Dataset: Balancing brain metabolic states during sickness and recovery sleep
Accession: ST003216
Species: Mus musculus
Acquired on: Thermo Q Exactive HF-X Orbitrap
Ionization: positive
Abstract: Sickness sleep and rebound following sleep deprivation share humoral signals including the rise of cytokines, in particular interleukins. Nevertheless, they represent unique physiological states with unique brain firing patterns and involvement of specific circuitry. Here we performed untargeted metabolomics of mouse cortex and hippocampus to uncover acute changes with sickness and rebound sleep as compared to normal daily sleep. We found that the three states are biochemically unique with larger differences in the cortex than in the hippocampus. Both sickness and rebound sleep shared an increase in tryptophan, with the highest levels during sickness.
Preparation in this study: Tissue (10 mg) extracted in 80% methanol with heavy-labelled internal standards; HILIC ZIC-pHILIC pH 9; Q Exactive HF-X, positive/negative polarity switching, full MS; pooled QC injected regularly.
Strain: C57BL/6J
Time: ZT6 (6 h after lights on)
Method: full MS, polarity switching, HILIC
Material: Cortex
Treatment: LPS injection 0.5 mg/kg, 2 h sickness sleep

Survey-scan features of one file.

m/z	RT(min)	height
128.1067	0.10	8.3e6
104.0703	0.17	7.7e6
124.0867	0.19	9.8e6
114.0911	0.21	9.8e6
104.0704	0.21	6.6e6
128.1067	0.31	9.4e6
88.0755	0.40	7.8e6
104.0703	0.42	7.1e6
128.1067	0.61	9.2e6
88.0755	0.78	9.0e6
104.0703	0.84	7.5e6
124.0867	0.86	9.2e6
104.0704	0.88	6.8e6
114.0911	0.99	9.6e6
88.0755	0.99	8.0e6
128.1067	1.14	9.0e6
104.0704	1.14	7.7e6
385.2726	1.24	5.9e6
515.2885	1.26	1.3e7
836.5413	1.27	1.5e7
272.2212	1.31	1.2e7
293.1900	1.31	7.7e6
416.2266	1.33	7.5e6
748.5253	1.35	8.8e6
79.3837	1.37	2.0e7
792.5515	1.37	1.3e7
764.5203	1.37	1.2e7
768.5517	1.37	7.9e6
714.4668	1.39	6.6e8
473.1906	1.39	1.1e8
730.4616	1.39	4.5e7
307.1280	1.39	3.7e7
159.0760	1.39	2.6e7
529.2530	1.39	2.3e7
585.3155	1.39	1.4e7
79.3844	1.39	1.3e7
107.0489	1.39	9.8e6
79.4951	1.39	8.8e6
637.3037	1.39	7.8e6
363.1903	1.39	6.8e6
259.1685	1.39	6.2e6
178.6145	1.39	6.0e6
119.0852	1.40	1.1e7
357.2136	1.40	8.4e6
300.1979	1.42	1.4e7
71.0724	1.44	1.1e7
440.4086	1.44	8.4e6
451.3170	1.46	5.4e7
782.5673	1.46	4.9e7
806.5672	1.46	3.9e7
810.5988	1.46	1.4e7
786.5987	1.46	1.0e7
199.0362	1.46	9.8e6
834.5989	1.46	7.3e6
832.5827	1.46	7.0e6
760.5830	1.48	1.4e8
325.3204	1.48	4.9e7
734.5677	1.48	1.9e7
454.2898	1.48	1.3e7
325.1385	1.48	1.2e7
788.6147	1.48	1.2e7
758.5675	1.48	1.0e7
732.5517	1.50	1.5e7
285.2932	1.50	6.0e6
284.2940	1.52	1.7e9
567.5808	1.52	1.5e8
341.3041	1.52	2.0e7
359.3146	1.52	1.7e7
71.0722	1.52	1.7e7
376.3411	1.52	1.6e7
71.0728	1.52	1.2e7
355.2833	1.52	7.5e6
415.2103	1.53	4.1e8
432.2369	1.53	2.1e8
298.2732	1.53	3.9e7
135.0801	1.53	2.2e7
119.0853	1.55	8.3e7
281.1378	1.55	2.5e7
539.5496	1.55	2.5e7
243.1823	1.55	1.6e7
326.3237	1.55	9.2e6
91.0540	1.55	9.0e6
284.3014	1.55	8.4e6
316.2110	1.57	3.8e7
282.2787	1.57	3.2e7
107.0853	1.57	9.5e6
256.2628	1.59	1.3e8
729.5883	1.59	7.2e6
268.1899	1.59	5.9e6
731.6045	1.61	6.1e6
526.2913	1.63	9.0e6
426.3565	1.68	9.5e6
88.0755	1.68	9.3e6
448.3408	1.70	1.1e7
302.1953	1.72	8.4e7
359.2166	1.72	7.5e6
174.1485	1.74	4.6e7
524.3698	1.74	1.8e7
400.3410	1.74	1.5e7
172.1328	1.74	6.1e6
